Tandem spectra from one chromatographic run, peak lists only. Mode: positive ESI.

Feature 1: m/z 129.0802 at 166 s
dominant (25-100%) at m/z 111.0822 / 111.1116 / 112.0861 / 127.1073.

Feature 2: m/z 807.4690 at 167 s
dominant (25-100%) at m/z 251.1051 / 269.1163 / 551.2386 / 552.2419.
intermediate (5-25%) at m/z 228.0890 / 287.1271 / 553.2457.
minor (0-5%) at m/z 142.0165 / 184.0656 / 192.0692 / 202.0742 / 209.0591 / 210.0813 / 227.0711 / 234.0795 / 252.0915 / 270.1074 / 331.0887 / 337.1425.

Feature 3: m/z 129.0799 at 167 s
dominant (25-100%) at m/z 102.0567 / 109.1026 / 111.0823 / 112.1219.

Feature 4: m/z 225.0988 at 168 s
dominant (25-100%) at m/z 175.0386 / 207.0649.
intermediate (5-25%) at m/z 97.9856 / 99.0403 / 103.0502 / 109.0673 / 119.0506 / 119.0813 / 120.0524 / 121.0298 / 123.1179 / 124.0039 / 125.0997 / 129.0559 / 133.0663 / 137.0961 / 144.0948 / 147.0444 / 149.0960 / 151.1107 / 165.0923 / 176.0421 / 177.0708 / 184.1566 / 190.9965 / 191.1411 / 192.0419 / 197.1506 / 201.1854 / 207.1057 / 207.1434 / 208.0656 / 209.1565 / 215.0221 / 223.0874 / 223.1333.

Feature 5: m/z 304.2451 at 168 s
dominant (25-100%) at m/z 125.0961 / 127.0739 / 144.1007 / 145.0493 / 162.0206 / 167.1037 / 181.0473 / 181.0767 / 182.0486 / 227.1272 / 232.1486 / 237.0233 / 245.1364 / 246.1466 / 267.1946 / 290.1427 / 302.1944.
intermediate (5-25%) at m/z 85.0305 / 109.1067 / 149.0568 / 151.0819 / 152.1075 / 183.1032 / 184.1566 / 193.1385 / 205.0787 / 225.1112 / 231.1398 / 238.1968 / 251.1591 / 260.0938 / 261.0520 / 271.2114 / 282.0605 / 285.2085 / 289.1351.

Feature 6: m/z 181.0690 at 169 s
dominant (25-100%) at m/z 138.0294 / 153.0543 / 171.0653.
intermediate (5-25%) at m/z 93.0347 / 94.0389 / 95.0101 / 100.1067 / 108.0189 / 109.1005 / 110.0332 / 111.0413 / 114.0310 / 121.0616 / 121.1045 / 123.0080 / 123.0892 / 125.0207 / 125.0571 / 127.0356 / 127.0771 / 130.0459 / 133.1052 / 135.0814 / 136.0180 / 137.0961 / 141.0490 / 150.0597 / 151.0550 / 154.0632 / 157.1035 / 159.0683 / 162.1017 / 163.0778 / 163.1133 / 167.9477 / 179.1173.

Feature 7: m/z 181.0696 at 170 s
dominant (25-100%) at m/z 97.0657 / 108.0215 / 123.0051 / 123.0891 / 125.0597 / 153.0547 / 154.0575 / 171.0634.
intermediate (5-25%) at m/z 95.0131 / 97.0318 / 97.9659 / 108.0977 / 109.0216 / 110.0327 / 111.0775 / 113.0226 / 121.1032 / 122.1117 / 125.0201 / 126.0448 / 138.0284 / 149.0627 / 155.0623 / 155.1038 / 161.0958 / 163.0726 / 165.0511 / 179.1005.

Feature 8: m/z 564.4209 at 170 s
dominant (25-100%) at m/z 307.1656 / 547.3331.
intermediate (5-25%) at m/z 116.0148 / 133.0843 / 162.0217 / 177.1108 / 221.1393 / 290.1417 / 309.1879 / 503.3094 / 548.3381 / 549.3348.
minor (0-5%) at m/z 178.1121 / 233.1219 / 239.1435 / 250.1483 / 267.1804 / 283.1489 / 308.1709 / 323.1440 / 327.1996 / 337.1037 / 338.1036 / 339.0909 / 353.2164 / 397.2349 / 459.2810 / 504.3094 / 529.3193.

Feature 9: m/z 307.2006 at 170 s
dominant (25-100%) at m/z 162.0221 / 290.1418.
intermediate (5-25%) at m/z 116.0167 / 144.0114 / 163.0243 / 179.0480 / 187.1171 / 291.1438.
minor (0-5%) at m/z 111.1153 / 129.1249 / 164.0197.

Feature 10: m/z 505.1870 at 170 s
dominant (25-100%) at m/z 110.0349 / 125.1001 / 133.0956 / 137.0967 / 143.0751 / 151.0403 / 165.0488 / 165.1280 / 171.0606 / 181.0512 / 197.0166 / 205.0957 / 209.1512 / 210.1556 / 238.0901 / 238.9898 / 253.1033 / 261.1154 / 265.1372 / 267.1307 / 277.0277 / 283.1506 / 284.1579 / 290.1385 / 296.0741 / 297.1655 / 307.1748 / 351.0753 / 371.2054 / 394.1324 / 418.1186 / 449.1811 / 452.1609 / 471.1677 / 502.1353 / 503.5930.

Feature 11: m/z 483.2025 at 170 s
dominant (25-100%) at m/z 181.0482 / 231.0673.
intermediate (5-25%) at m/z 123.0075 / 143.1060 / 151.0379 / 153.0563 / 153.0899 / 182.0519 / 187.0330 / 199.0579 / 207.0637 / 211.1360 / 221.0915 / 225.1142 / 229.9666 / 239.0974 / 249.0680 / 262.0533 / 267.1525 / 273.0710 / 279.1696 / 283.0820 / 294.0864 / 311.0981 / 312.0866 / 325.0898 / 343.1015 / 346.1123 / 379.6712 / 388.1223 / 398.1199 / 416.2214 / 423.0923 / 426.9534 / 442.2219 / 481.2299.

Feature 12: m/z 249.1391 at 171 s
dominant (25-100%) at m/z 91.0533 / 103.0531 / 111.1157 / 115.0532 / 116.0589 / 121.1032 / 127.0522 / 128.0607 / 129.0703 / 129.1281 / 131.0493 / 132.0590 / 144.0584 / 145.0634 / 149.1380 / 159.0801 / 160.0452 / 161.0564 / 167.1062 / 168.1126 / 171.0652 / 174.0671 / 175.0790 / 187.0745 / 188.0786 / 189.0905 / 203.0616 / 209.1473 / 215.0707 / 216.0743 / 219.1013 / 221.1190 / 222.1237 / 231.1026 / 233.1216 / 247.0961.

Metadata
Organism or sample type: Homo sapiens
Mass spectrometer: maXis
Study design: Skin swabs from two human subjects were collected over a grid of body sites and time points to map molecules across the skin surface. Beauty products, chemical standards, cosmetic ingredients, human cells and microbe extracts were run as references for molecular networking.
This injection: material: skin swab
Dataset: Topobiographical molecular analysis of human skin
